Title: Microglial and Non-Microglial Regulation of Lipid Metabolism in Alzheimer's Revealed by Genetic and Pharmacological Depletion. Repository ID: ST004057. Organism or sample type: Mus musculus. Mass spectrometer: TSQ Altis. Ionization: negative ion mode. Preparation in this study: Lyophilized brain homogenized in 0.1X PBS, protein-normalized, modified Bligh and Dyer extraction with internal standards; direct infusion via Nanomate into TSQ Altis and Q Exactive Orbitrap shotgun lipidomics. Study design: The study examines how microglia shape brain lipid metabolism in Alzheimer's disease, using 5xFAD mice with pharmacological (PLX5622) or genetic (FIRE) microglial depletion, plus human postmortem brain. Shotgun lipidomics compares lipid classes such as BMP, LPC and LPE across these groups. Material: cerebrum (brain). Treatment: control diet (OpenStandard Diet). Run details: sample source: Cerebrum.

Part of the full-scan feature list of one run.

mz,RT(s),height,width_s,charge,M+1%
876.1,30,5.5e4,11,1,82
827.6,30,5.4e4,11,-,-
786.1,30,5.4e4,24,-,-
911.7,30,5.1e4,7,1,88
996.3,30,4.7e4,6,-,-
878.9,30,4.2e4,16,-,-
855.9,30,3.8e4,17,-,-
646.8,30,9.6e4,15,-,-
645.9,30,7.7e4,6,-,-
864.7,30,7.2e4,16,-,-
612.3,30,7.1e4,20,-,-
837.6,30,6.9e4,16,-,-
665.4,30,6.5e4,6,-,-
639.7,30,6.5e4,7,-,-
963.8,30,5.7e4,15,-,-
732.5,30,5.5e4,23,-,-
733.6,30,5.2e4,10,-,-
978.8,30,5.0e4,14,-,-
993.0,30,4.7e4,3,-,-
892.9,30,4.4e4,6,-,-
949.1,30,4.3e4,20,-,-
659.4,31,9.3e4,7,-,-
642.4,31,8.4e4,6,-,-
624.7,31,8.2e4,26,-,-
634.9,31,8.2e4,40,-,-
668.6,31,8.2e4,14,-,-
675.0,31,7.5e4,10,-,-
603.5,31,7.1e4,6,-,-
827.1,31,6.7e4,3,-,-
669.6,31,6.0e4,10,-,-
869.4,31,5.6e4,12,-,-
623.5,31,5.5e4,9,-,-
976.5,31,5.4e4,6,-,-
907.8,31,5.2e4,8,-,-
817.4,31,5.2e4,6,-,-
949.7,31,4.9e4,11,-,-
962.8,31,4.6e4,6,-,-
801.7,31,4.5e4,6,-,-
875.1,31,4.3e4,23,-,-
951.8,31,3.8e4,9,-,-
808.4,32,9.5e4,8,-,-
773.4,32,8.9e4,20,-,-
627.9,32,8.6e4,33,-,-
705.1,32,8.0e4,40,-,-
713.6,32,7.8e4,12,-,-
822.3,32,7.1e4,10,-,-
897.2,32,6.2e4,22,-,-
653.7,32,6.2e4,18,-,-
806.9,32,6.1e4,21,-,-
986.0,32,5.8e4,15,-,-
741.8,32,5.7e4,9,-,-
755.7,32,5.4e4,13,-,-
839.2,32,5.4e4,9,-,-
905.8,32,5.2e4,7,-,-
923.6,32,4.8e4,10,-,-
898.9,32,4.8e4,9,-,-
641.9,33,8.2e4,16,-,-
615.6,33,8.1e4,9,-,-
889.0,33,7.9e4,8,-,-
730.9,33,7.7e4,4,-,-
630.1,33,7.0e4,24,-,-
847.9,33,6.5e4,4,-,-
946.0,33,6.2e4,12,1,62
803.7,33,6.1e4,35,-,-
980.7,33,5.9e4,10,-,-
960.8,33,5.6e4,6,1,88
837.4,33,5.3e4,16,-,-
979.9,33,3.9e4,15,-,-
665.0,34,9.6e4,14,-,-
710.1,34,8.0e4,10,-,-
618.2,34,7.0e4,7,-,-
866.0,34,6.9e4,6,-,-
999.3,34,6.9e4,14,-,-
874.7,34,6.7e4,10,-,-
941.4,34,6.6e4,9,-,-
917.5,34,6.5e4,5,-,-
610.5,34,6.4e4,5,-,-
724.6,34,6.2e4,7,-,-
973.1,34,5.8e4,10,-,-
883.2,34,5.4e4,7,-,-
981.1,34,5.2e4,15,-,-
950.4,34,4.7e4,33,-,-
995.8,34,4.4e4,9,-,-
818.2,34,1.3e5,10,-,-
622.9,34,8.2e4,30,-,-
798.7,34,7.4e4,15,-,-
753.4,34,6.9e4,33,-,-
754.3,34,6.8e4,22,-,-
991.1,34,6.7e4,3,-,-
673.2,34,6.6e4,18,-,-
770.0,34,6.3e4,16,-,-
982.7,34,6.2e4,11,1,87
866.4,34,5.9e4,13,-,-
643.5,34,5.5e4,8,-,-
688.1,34,5.3e4,14,-,-
695.6,34,5.2e4,6,-,-
926.5,34,5.0e4,19,-,-
909.1,34,4.6e4,11,-,-
736.8,35,9.6e4,7,-,-
752.0,35,8.8e4,15,-,-
